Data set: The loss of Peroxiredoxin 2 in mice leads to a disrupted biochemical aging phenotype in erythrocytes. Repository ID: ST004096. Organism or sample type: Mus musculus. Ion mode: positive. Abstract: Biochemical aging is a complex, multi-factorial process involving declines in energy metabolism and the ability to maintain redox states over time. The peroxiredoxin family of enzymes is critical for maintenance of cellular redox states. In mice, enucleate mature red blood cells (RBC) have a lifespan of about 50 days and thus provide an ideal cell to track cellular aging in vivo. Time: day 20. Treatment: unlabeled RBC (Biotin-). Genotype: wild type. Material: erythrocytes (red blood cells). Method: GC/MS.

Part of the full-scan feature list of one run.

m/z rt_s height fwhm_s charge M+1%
75.0 724 7.7e5 2 1 11
129.0 724 4.0e5 2 1 13
55.1 724 3.9e5 1 - -
339.3 724 3.4e5 1 1 19
117.1 724 5.3e5 1 1 8
73.1 729 2.4e6 1 - -
117.1 729 1.6e6 1 1 8
75.0 729 1.3e6 1 1 11
341.3 729 1.1e6 1 1 25
145.2 729 6.3e5 1 1 18
132.1 729 5.4e5 1 - -
129.1 729 4.7e5 1 - -
131.1 729 4.2e5 1 - -
74.1 729 3.2e5 1 - -
72.2 729 3.1e5 1 - -
55.1 729 3.7e5 1 - -
144.2 732 4.6e5 1 - -
116.1 732 4.3e5 1 - -
156.1 732 3.2e5 1 - -
92.1 745 4.4e6 1 1 8
91.1 745 2.6e6 1 - -
302.4 745 9.5e5 2 1 17
133.1 745 5.3e5 1 - -
57.1 745 5.0e5 1 1 9
55.1 745 3.4e5 1 - -
302.3 745 6.2e5 2 1 26
204.2 750 3.6e5 1 - -
387.2 754 7.3e5 1 1 24
73.0 754 2.2e6 1 - -
204.1 754 1.0e6 1 - -
299.1 754 7.5e5 1 1 30
147.1 754 6.4e5 2 - -
217.2 754 4.1e5 1 1 19
129.0 754 4.0e5 1 - -
205.2 754 3.4e5 1 - -
75.1 755 5.4e5 3 - -
79.1 755 3.7e5 1 - -
92.1 784 5.1e6 1 1 10
91.1 784 2.8e6 1 - -
330.4 784 8.4e5 1 1 21
57.1 784 7.1e5 1 1 4
90.4 784 4.4e5 2 - -
55.1 784 4.1e5 1 - -
71.1 784 3.2e5 1 - -
105.0 784 3.2e5 1 - -
133.2 784 3.1e5 1 - -
149.1 787 3.1e5 1 1 14
147.1 796 3.3e5 15 1 18
147.1 802 3.9e5 4 - -
75.0 831 3.3e5 2 - -
281.1 842 4.4e5 18 - -
72.7 854 6.3e5 2 - -
147.1 866 4.5e5 3 - -
72.5 866 3.4e5 2 - -
333.4 882 2.1e6 1 1 33
374.4 882 1.7e6 1 1 34
359.4 882 1.5e6 1 1 32
150.2 882 9.8e5 2 - -
332.4 882 9.4e5 1 - -
261.3 882 7.2e5 2 1 30
152.2 882 5.2e5 2 - -
99.2 882 4.4e5 2 - -
449.4 882 4.1e5 1 1 35
464.5 882 3.1e5 1 1 43
131.1 883 5.0e6 2 - -
373.4 883 1.3e6 1 - -
151.2 883 1.1e6 2 - -
76.0 883 1.1e6 2 - -
165.2 883 1.1e6 2 - -
125.1 883 1.0e6 2 - -
124.2 883 9.1e5 2 - -
113.2 883 7.6e5 2 - -
164.2 883 7.2e5 2 - -
126.1 883 6.8e5 2 - -
136.2 883 6.1e5 2 - -
260.3 883 6.0e5 2 - -
179.2 883 5.3e5 2 - -
139.2 883 5.1e5 2 - -
221.2 883 4.8e5 2 - -
153.2 883 4.8e5 2 - -
167.2 883 4.7e5 2 - -
112.2 883 4.7e5 2 - -
358.6 883 4.7e5 1 - -
204.3 883 4.4e5 2 - -
138.2 883 4.3e5 2 - -
178.2 883 4.1e5 2 - -
98.1 883 3.9e5 2 - -
176.2 883 3.8e5 2 - -
234.2 883 3.1e5 2 - -
191.2 883 7.2e5 2 - -
166.2 883 7.1e5 2 - -
218.3 883 4.6e5 2 - -
190.3 883 4.0e5 2 - -
220.3 883 3.8e5 2 - -
192.2 883 3.2e5 2 - -
247.3 883 2.2e6 2 1 25
123.1 883 1.9e6 2 - -
458.5 883 1.6e6 1 1 40
327.3 883 1.6e6 1 - -
118.2 883 1.5e6 1 - -
